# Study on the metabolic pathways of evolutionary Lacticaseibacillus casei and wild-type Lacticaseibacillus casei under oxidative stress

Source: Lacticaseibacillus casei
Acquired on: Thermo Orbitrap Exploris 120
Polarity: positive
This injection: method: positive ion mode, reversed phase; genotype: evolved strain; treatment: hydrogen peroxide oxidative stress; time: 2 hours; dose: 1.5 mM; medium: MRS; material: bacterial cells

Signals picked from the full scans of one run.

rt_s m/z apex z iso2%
124 304.1865 3.3e6 1 -
124 310.0485 2.0e6 - -
125 166.0820 1.5e7 - -
125 118.0864 6.9e6 - -
125 318.1660 5.2e6 1 -
125 90.0550 2.9e6 - -
125 361.1718 2.1e6 1 -
125 189.1233 2.0e6 - -
127 118.0863 8.8e6 - -
127 110.0200 1.1e7 - -
127 113.9637 3.0e6 - -
128 86.0964 2.2e6 - -
128 237.0869 7.1e6 1 -
129 249.6189 2.9e6 - -
129 290.1710 5.1e6 1 -
130 260.1605 2.7e6 1 -
131 303.1663 2.4e6 1 -
133 246.1448 7.0e6 1 -
133 141.9586 6.5e6 1 -
133 88.5091 2.9e6 1 -
133 90.0084 2.7e6 - -
133 259.1525 2.5e6 2 -
134 98.5120 1.5e7 - -
134 203.1390 3.2e6 1 -
134 334.1609 4.9e6 1 -
135 286.1761 4.5e6 - -
136 348.1766 5.1e6 1 3
136 113.9637 3.1e6 - -
136 77.9988 2.3e6 - -
136 469.2406 2.2e6 - -
137 141.9586 5.9e6 - -
137 390.1865 2.6e6 1 24
138 290.1711 3.0e6 1 -
138 373.2083 2.5e6 1 -
139 118.0863 8.0e6 - -
139 141.9586 6.3e6 - -
139 430.2296 4.1e6 - -
140 224.0917 4.0e6 - -
141 317.1819 1.5e7 1 2
141 288.1918 4.5e6 1 -
142 332.1816 4.4e6 1 -
143 334.1973 3.9e6 - -
143 219.1339 6.0e6 1 -
143 233.1495 3.2e6 1 -
143 162.1488 2.5e6 1 -
144 110.0200 1.0e7 - -
144 295.1288 9.8e6 1 -
144 143.1179 6.3e6 1 -
144 445.2407 3.1e6 1 4
144 158.0812 2.2e6 - -
145 171.1128 3.2e6 1 -
145 392.0967 2.0e6 - -
145 152.0706 2.7e6 1 -
146 274.1761 3.4e6 1 -
146 394.6985 5.8e6 1 -
147 320.1817 4.2e6 1 -
148 118.0862 8.2e6 - -
148 311.1238 4.2e6 1 -
148 395.2002 2.2e6 1 -
148 110.0200 8.8e6 - -
148 303.1663 2.1e6 - -
149 318.1661 6.7e6 1 -
149 246.1448 2.8e6 - -
150 110.0200 8.1e6 - -
150 173.1284 2.6e6 2 -
150 318.2024 2.0e6 1 -
150 98.5120 1.2e7 - -
150 209.0920 4.7e6 1 -
152 400.2192 7.4e6 1 3
152 215.1026 2.1e6 1 -
152 247.1288 1.0e7 1 1
152 261.1445 3.5e6 1 -
152 613.2944 1.9e6 1 -
153 118.0863 8.1e6 - -
153 110.0200 7.7e6 - -
153 317.1820 2.8e6 1 -
154 98.5120 1.2e7 - -
154 98.5120 1.1e7 - -
156 162.1489 4.7e6 1 -
156 509.2334 2.2e6 2 -
157 362.1923 3.5e6 1 -
157 261.0904 3.5e6 1 6
158 346.1973 2.4e6 1 -
159 217.1047 9.5e6 1 -
159 290.1711 8.4e6 1 2
159 286.1762 2.0e6 1 -
159 220.1179 5.5e6 1 -
159 113.9637 2.0e6 - -
161 110.0200 7.5e6 - -
161 293.6632 2.2e6 2 -
161 281.1066 2.1e6 1 -
161 276.1554 2.7e6 1 -
161 304.1504 3.3e6 1 -
162 252.6424 2.7e6 2 -
163 528.2779 2.0e6 1 -
163 242.1863 1.3e7 1 -
163 272.1605 4.9e6 1 -
163 338.1690 8.4e6 2 -
163 355.1612 2.3e6 1 -
163 235.1077 2.1e6 1 -
